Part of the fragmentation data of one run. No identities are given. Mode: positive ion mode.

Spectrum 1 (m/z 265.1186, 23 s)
m/z (Th), RelativeIntensity
100.9169, 44
112.8950, 38
114.8933, 95
116.8894, 26
121.0272, 19
122.9667, 19
149.0227, 100
166.9514, 89
167.0834, 9
191.0382, 3
191.0465, 9
204.9737, 3
205.0828, 9
207.0144, 52
265.1152, 16

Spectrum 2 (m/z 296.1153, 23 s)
m/z (Th), RelativeIntensity
96.9221, 7
96.9301, 1
98.9168, 5
112.8945, 8
114.8927, 100
116.8902, 74
136.9384, 7
137.9430, 3
138.9379, 12
139.9176, 3
140.9323, 1
149.0207, 7
198.8941, 3
205.0919, 3
214.8703, 3
222.9949, 2
238.8797, 7
240.0825, 5

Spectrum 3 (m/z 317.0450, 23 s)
m/z (Th), RelativeIntensity
136.9401, 100
218.9431, 38
234.9172, 19

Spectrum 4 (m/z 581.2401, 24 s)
m/z (Th), RelativeIntensity
112.8953, 5
114.8925, 4
136.9398, 54
138.9380, 45
218.9424, 40
220.9415, 39
234.9171, 12
236.9151, 26
253.0977, 5
276.9064, 4
283.1066, 5
284.9737, 5
292.8746, 4
295.1082, 12
297.1216, 5
300.9462, 42
301.9500, 5
302.9456, 42
307.0122, 6
316.9193, 28
318.9189, 100
319.9214, 4
334.8921, 8
382.9477, 9
384.9459, 9
398.9254, 8
400.9221, 36
416.8959, 13
463.2097, 4
480.9277, 31
481.9297, 4
482.9261, 94
483.9294, 9
498.9005, 19
537.2481, 5
581.2407, 58

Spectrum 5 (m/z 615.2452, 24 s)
m/z (Th), RelativeIntensity
112.8958, 30
114.8925, 22
136.9402, 62
138.9378, 34
218.9426, 40
220.9413, 19
234.9170, 31
236.9162, 49
286.9792, 33
292.8757, 56
294.8721, 47
297.1227, 18
307.0140, 93
308.0158, 26
309.0102, 31
315.1354, 27
316.9232, 40
318.9194, 33
320.9176, 20
334.8918, 25
336.8904, 18
416.8889, 19
418.8991, 21
450.9766, 31
462.9489, 30
472.8545, 20
514.8760, 19
516.8338, 25
516.8732, 45
517.0817, 20
517.0956, 17
517.8436, 19
517.8738, 30
532.8226, 18
597.2314, 58
615.2462, 100

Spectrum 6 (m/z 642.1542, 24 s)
m/z (Th), RelativeIntensity
112.8949, 13
114.8923, 13
136.9388, 23
138.9357, 7
210.8668, 7
234.9134, 8
276.9018, 6
291.0415, 9
292.0411, 9
292.8756, 48
294.8715, 13
307.0138, 100
308.0167, 54
308.8490, 14
309.0126, 14
316.9197, 18
332.8927, 10
334.9001, 7
389.0129, 8
445.9146, 14
446.7295, 8
446.9716, 11
462.9479, 39
486.9912, 9
543.8649, 8
543.8887, 7
543.9265, 6
544.0694, 6
544.1218, 8
544.7101, 19
544.8795, 13
558.8504, 6
559.0772, 10
560.0933, 27
606.2479, 12
642.1532, 32

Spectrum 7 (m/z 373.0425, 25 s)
m/z (Th), RelativeIntensity
96.9261, 1
136.9400, 4
176.8752, 1
275.0651, 6
290.9041, 29
291.0385, 100
291.0687, 1
307.0111, 1
373.0408, 21

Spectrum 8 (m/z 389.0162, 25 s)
m/z (Th), RelativeIntensity
136.9392, 4
290.9038, 5
291.0392, 11
307.0135, 100
389.0164, 16

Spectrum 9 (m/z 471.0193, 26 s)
m/z (Th), RelativeIntensity
136.9394, 10
218.9428, 7
290.9050, 4
291.0385, 11
291.0728, 1
306.0363, 1
307.0134, 100
373.0400, 2
389.0159, 8
389.0955, 1
471.0192, 24

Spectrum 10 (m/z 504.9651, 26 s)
m/z (Th), RelativeIntensity
112.8952, 16
114.8955, 1
136.9394, 18
160.8977, 1
176.8739, 1
210.8715, 11
234.9154, 17
236.9156, 2
243.0173, 2
275.0626, 3
306.0305, 2
307.0125, 100
308.0162, 8
308.8492, 51
309.0115, 93
325.0185, 1
332.8931, 12
404.9900, 11
405.9957, 1
406.8262, 8
406.9888, 39
407.0233, 2
407.1230, 1
422.9185, 1
422.9956, 1
504.9650, 35

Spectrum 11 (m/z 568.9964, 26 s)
m/z (Th), RelativeIntensity
136.9396, 7
218.9422, 4
234.9160, 2
290.9065, 1
291.0392, 7
307.0129, 100
316.9213, 4
373.0411, 2
389.0167, 13
404.9894, 4
470.8842, 3
471.0197, 34
486.9919, 16
568.9946, 26

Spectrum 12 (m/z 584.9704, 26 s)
m/z (Th), RelativeIntensity
136.9385, 3
218.9418, 1
234.9160, 3
291.0390, 3
306.0303, 1
307.0127, 100
316.9189, 1
332.8930, 1
389.0162, 15
404.9904, 10
486.9936, 56
502.9647, 4
584.9702, 25

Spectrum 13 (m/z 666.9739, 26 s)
m/z (Th), RelativeIntensity
136.9387, 5
218.9420, 3
234.9162, 4
291.0369, 3
306.0328, 1
307.0131, 100
316.9198, 4
332.8937, 2
389.0162, 13
404.9903, 9
471.0189, 13
486.9935, 38
502.9657, 6
568.9990, 11
584.9735, 3
666.9742, 44

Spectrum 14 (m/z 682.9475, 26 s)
m/z (Th), RelativeIntensity
136.9393, 4
218.9428, 1
234.9163, 6
291.0389, 2
307.0128, 100
316.9187, 2
332.8922, 3
389.0146, 10
404.9892, 23
486.8605, 2
486.9917, 43
502.9658, 23
584.9701, 23
682.9453, 44

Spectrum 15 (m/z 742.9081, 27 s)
m/z (Th), RelativeIntensity
136.9393, 18
202.9684, 5
218.9419, 28
234.9166, 10
268.8272, 4
284.9712, 11
292.8746, 12
300.9448, 49
307.0123, 38
308.8491, 7
309.0124, 8
316.9188, 40
382.9463, 13
398.9231, 15
404.9886, 4
448.9772, 4
462.9503, 9
464.9475, 57
465.0003, 12
480.9263, 39
486.9907, 5
488.9937, 4
496.8988, 8
546.7880, 11
546.9547, 14
562.7602, 8
562.9283, 64
562.9731, 17
578.9030, 37
596.8745, 4
644.7621, 5
644.9318, 39
644.9827, 9
660.9016, 4
683.1422, 7
742.9076, 100

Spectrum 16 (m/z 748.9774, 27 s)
m/z (Th), RelativeIntensity
136.9394, 5
218.9416, 4
234.9165, 4
291.0376, 4
300.9460, 4
307.0119, 100
316.9190, 7
332.8922, 3
356.8522, 1
373.0427, 2
389.0143, 19
398.9214, 3
404.9896, 7
405.0162, 2
414.8949, 2
455.0419, 2
470.8792, 1
471.0176, 43
478.9210, 1
480.9263, 2
486.9918, 46
496.8989, 4
502.9634, 2
552.8215, 2
552.8556, 1
552.9194, 2
553.0204, 7
568.8792, 1
568.9921, 18
569.0594, 1
584.9696, 5
650.8373, 1
650.8700, 1
650.9978, 53
666.9725, 13
748.9734, 83

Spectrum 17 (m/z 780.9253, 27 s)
m/z (Th), RelativeIntensity
136.9392, 5
176.8733, 1
218.9427, 2
234.9156, 9
276.8949, 1
292.8681, 1
306.0206, 2
307.0122, 100
309.0103, 1
316.9204, 6
318.9196, 1
332.8924, 11
389.0133, 14
404.9879, 38
414.8960, 4
430.8683, 2
486.9913, 66
487.0526, 1
502.8643, 1
502.9657, 40
528.8427, 2
584.9686, 44
600.9482, 6
682.8119, 2
682.8655, 2
682.9471, 86
683.0737, 2
698.9263, 3
720.7754, 1
720.8777, 1
721.0954, 2
778.4017, 3
780.9235, 85

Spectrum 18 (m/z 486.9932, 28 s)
m/z (Th), RelativeIntensity
136.9392, 3
234.9151, 2
291.0356, 3
291.0733, 2
307.0123, 100
389.0163, 15
389.0926, 1
404.9922, 4
486.9933, 26

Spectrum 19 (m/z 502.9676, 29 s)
m/z (Th), RelativeIntensity
136.9384, 1
307.0123, 100
323.1115, 1
404.9882, 26
502.9666, 19

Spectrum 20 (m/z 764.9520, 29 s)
m/z (Th), RelativeIntensity
112.8971, 3
136.9375, 2
176.8774, 14
178.8782, 4
218.9434, 9
234.9191, 13
307.0124, 100
316.9185, 8
389.0160, 8
404.9932, 14
425.1379, 26
471.0116, 14
486.8873, 13
486.9916, 48
502.9543, 3
503.0349, 6
568.9938, 15
584.9736, 17
585.1033, 7
600.9433, 14
666.9628, 11
666.9795, 34
667.1240, 4
667.2206, 18
704.7879, 8
704.8572, 4
705.1439, 8
705.2488, 19
720.8469, 8
764.9485, 80

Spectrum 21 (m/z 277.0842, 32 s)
m/z (Th), RelativeIntensity
57.0704, 1
67.0600, 1
91.0573, 1
93.0778, 3
96.9260, 3
98.9762, 5
109.1032, 1
112.8981, 3
115.0414, 1
133.0992, 1
136.9398, 2
139.0025, 3
142.1562, 1
149.0211, 10
149.1355, 2
157.0178, 5
157.0480, 11
175.0254, 2
179.1142, 2
182.1604, 1
183.1145, 2
203.0928, 1
210.1155, 1
221.1125, 1
228.1337, 3
231.1782, 1
242.1406, 1
259.2039, 1
277.0822, 100

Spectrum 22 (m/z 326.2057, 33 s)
m/z (Th), RelativeIntensity
88.1144, 4
91.0560, 1
98.9851, 5
112.8962, 1
119.0826, 2
153.0727, 2
157.0434, 3
174.9916, 4
178.0799, 5
191.0839, 7
202.0768, 1
203.0820, 7
204.0961, 3
207.1009, 4
215.0850, 2
217.1012, 3
219.1138, 6
228.0868, 2
229.1030, 4
231.1175, 3
251.0894, 7
251.1110, 2
260.1446, 6
265.9249, 1
266.1539, 8
308.1474, 16
308.1761, 3
309.2163, 2
309.2299, 1
326.2076, 100

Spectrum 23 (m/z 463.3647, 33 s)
m/z (Th), RelativeIntensity
88.1128, 68
376.2587, 11
463.3630, 100

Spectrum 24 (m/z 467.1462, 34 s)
m/z (Th), RelativeIntensity
88.1143, 4
89.1177, 2
90.1180, 1
95.0832, 1
112.8951, 2
160.8991, 5
215.1771, 1
220.9397, 2
286.9660, 2
302.9460, 1
308.9266, 3
309.2163, 1
367.3042, 1
368.8651, 10
372.2254, 3
376.2604, 5
385.1636, 4
396.2957, 1
407.1720, 1
409.1408, 1
409.1619, 12
413.2662, 1
413.3408, 1
414.3040, 1
421.2154, 1
431.3489, 1
432.3227, 4
449.3181, 3
449.3391, 1
449.3746, 2
450.1557, 4
450.3220, 1
467.1447, 100

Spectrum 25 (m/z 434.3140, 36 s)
m/z (Th), RelativeIntensity
59.0623, 22
107.0851, 1
119.0850, 5
120.0885, 4
121.0919, 1
135.0789, 3
136.0828, 1
137.0868, 1
269.1252, 1
282.1429, 1
283.1436, 1
292.2000, 1
297.1215, 1
302.1810, 1
352.8817, 1
374.2467, 2
376.2577, 5
389.1842, 2
416.2136, 1
417.2165, 21
417.3149, 1
434.3116, 100

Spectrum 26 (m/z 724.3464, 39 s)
m/z (Th), RelativeIntensity
148.1087, 1
310.1402, 100
310.2320, 1
331.1334, 2
337.1043, 43
338.1093, 38
387.1956, 5
398.2415, 2
398.2527, 2
409.1711, 11
410.1741, 16
414.2161, 1
415.2229, 1
437.1943, 6
438.1936, 2
439.1994, 3
453.1628, 2
724.3457, 99

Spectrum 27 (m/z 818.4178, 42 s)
m/z (Th), RelativeIntensity
119.0848, 15
135.0783, 3
147.0625, 1
281.1360, 6
295.1179, 2
331.1281, 5
387.1901, 39
397.1969, 2
404.2163, 10
414.2153, 2
415.2099, 100
432.2388, 61
454.1668, 1
801.3979, 2
818.4263, 38

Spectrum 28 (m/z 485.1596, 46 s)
m/z (Th), RelativeIntensity
71.0647, 1
98.9198, 1
100.1086, 1
135.1169, 1
262.1548, 1
269.0328, 2
292.2474, 1
305.0561, 2
325.0855, 13
343.0956, 2
343.1145, 1
361.1096, 3
395.1292, 1
409.1792, 2
413.3435, 2
425.1409, 15
425.2191, 1
431.3517, 2
443.1514, 8
461.1560, 3
467.3304, 1
467.3723, 4
468.3759, 2
485.1614, 100

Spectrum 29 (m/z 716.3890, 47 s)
m/z (Th), RelativeIntensity
96.0795, 1
171.1149, 1
230.1159, 5
312.1943, 29
329.1531, 1
330.2057, 100
387.1873, 1
437.1905, 1
438.2014, 3
716.3912, 67

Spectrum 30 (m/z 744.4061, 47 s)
m/z (Th), RelativeIntensity
184.0683, 4
230.1215, 6
312.1942, 33
330.2048, 100
358.2040, 3
358.2348, 5
387.1920, 9
404.2155, 2
426.1596, 3
700.6395, 9
744.4089, 82

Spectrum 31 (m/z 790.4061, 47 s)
m/z (Th), RelativeIntensity
331.1313, 16
387.1919, 100
398.2405, 7
399.2444, 7
404.2179, 20
414.2130, 2
414.2332, 3
415.2242, 5
773.3798, 19
790.4045, 19

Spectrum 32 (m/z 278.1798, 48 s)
m/z (Th), RelativeIntensity
57.0748, 2
87.0443, 2
98.9747, 6
99.0440, 3
121.0269, 3
129.0680, 1
142.1546, 2
149.0226, 100
154.0697, 2
158.0133, 4
158.9964, 3
159.0307, 4
191.0860, 1
193.0904, 2
195.0801, 1
201.0876, 1
203.0798, 1
205.0856, 15
216.0928, 4
217.0966, 7
218.0986, 2
218.1171, 1
219.0534, 1
219.1077, 1
222.1213, 3
231.1057, 2
232.1094, 3
261.2057, 4
278.1806, 16

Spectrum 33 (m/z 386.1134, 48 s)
m/z (Th), RelativeIntensity
83.0492, 9
88.0751, 1
88.1128, 2
97.1011, 1
102.1262, 1
115.0554, 4
117.0700, 11
120.0209, 25
121.0987, 2
128.0662, 2
147.1174, 2
175.0144, 17
176.1080, 4
224.0826, 13
224.0976, 2
227.0444, 2
231.0776, 5
257.0570, 15
275.0710, 4
312.1179, 2
313.1199, 100
313.1547, 1
331.1278, 49
333.2815, 3
337.2317, 3
351.2954, 1
369.1809, 85
369.2602, 2
386.1138, 23

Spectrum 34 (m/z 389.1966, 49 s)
m/z (Th), RelativeIntensity
83.0499, 2
101.0581, 1
105.0705, 1
117.0717, 1
122.0157, 1
157.0948, 1
159.1143, 1
175.0139, 14
176.0186, 16
177.0181, 15
183.0298, 2
210.0675, 2
227.0813, 1
228.0518, 1
229.0503, 2
231.0769, 2
232.0797, 2
233.0821, 4
263.0226, 1
275.0710, 1
276.0700, 3
277.0709, 7
331.1278, 4
332.1332, 20
333.1351, 71
389.1973, 100

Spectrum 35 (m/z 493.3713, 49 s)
m/z (Th), RelativeIntensity
88.1116, 1
102.1278, 34
175.0128, 2
266.1547, 10
275.0617, 3
300.2780, 3
308.1178, 3
308.1995, 3
321.0286, 4
325.1034, 2
331.1273, 18
339.0431, 4
363.1732, 4
364.1748, 5
369.1808, 2
374.2418, 6
377.0880, 3
387.1926, 7
387.3227, 1
392.2545, 4
395.1031, 23
411.1799, 1
420.2352, 1
429.3235, 3
433.1451, 5
433.1660, 5
433.2127, 3
433.2377, 3
451.1629, 39
457.3419, 2
475.3732, 1
476.3021, 10
476.3230, 2
493.3762, 100

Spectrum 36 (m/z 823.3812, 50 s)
m/z (Th), RelativeIntensity
409.1738, 24
425.1436, 2
437.1911, 100
511.2140, 1
761.7186, 2
763.1597, 1
823.3738, 46

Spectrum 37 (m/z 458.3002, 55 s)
m/z (Th), RelativeIntensity
81.0708, 1
88.0771, 4
88.1131, 36
100.1122, 2
102.1281, 1
115.0766, 8
119.0830, 4
127.0781, 5
133.1018, 4
137.1335, 2
147.0817, 4
175.1476, 2
230.2450, 5
263.2370, 4
298.9117, 4
300.1659, 6
331.9194, 3
338.2066, 9
349.2356, 3
356.2198, 5
371.2042, 5
376.9334, 8
377.3441, 29
387.3250, 16
395.3539, 19
398.0876, 2
398.1222, 11
405.3327, 14
416.1302, 3
423.3196, 2
423.3439, 11
440.3347, 5
441.3223, 24
441.3534, 17
458.3005, 100

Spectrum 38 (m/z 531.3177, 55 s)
m/z (Th), RelativeIntensity
59.0622, 9
289.1732, 1
307.1858, 1
331.1325, 2
387.1863, 1
475.1537, 1
489.1192, 1
513.3483, 1
531.3182, 100

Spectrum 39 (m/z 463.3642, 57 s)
m/z (Th), RelativeIntensity
59.0629, 3
88.1122, 22
342.0226, 1
365.1345, 1
376.2584, 3
381.1071, 4
399.3246, 1
403.1357, 2
403.2213, 1
407.0826, 1
409.3017, 1
427.3178, 1
428.3243, 1
445.3291, 2
445.3647, 1
463.3620, 100

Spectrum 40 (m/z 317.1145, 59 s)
m/z (Th), RelativeIntensity
84.0898, 1
98.9771, 5
128.9554, 1
133.0965, 3
136.9412, 5
138.0997, 1
145.0980, 1
156.1406, 2
196.9178, 1
196.9360, 2
196.9525, 5
197.0855, 3
213.2437, 3
214.9469, 1
246.2221, 1
250.1887, 3
256.9640, 27
268.1972, 1
274.9728, 15
282.2179, 1
282.2514, 15
292.9854, 1
300.2156, 3
300.2259, 3
300.2608, 14
317.1150, 100

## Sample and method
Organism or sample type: Homo sapiens
Preparation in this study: Serum lipid extraction.
Clinical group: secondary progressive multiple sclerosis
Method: LC-QTOF positive mode
Material: serum
Project: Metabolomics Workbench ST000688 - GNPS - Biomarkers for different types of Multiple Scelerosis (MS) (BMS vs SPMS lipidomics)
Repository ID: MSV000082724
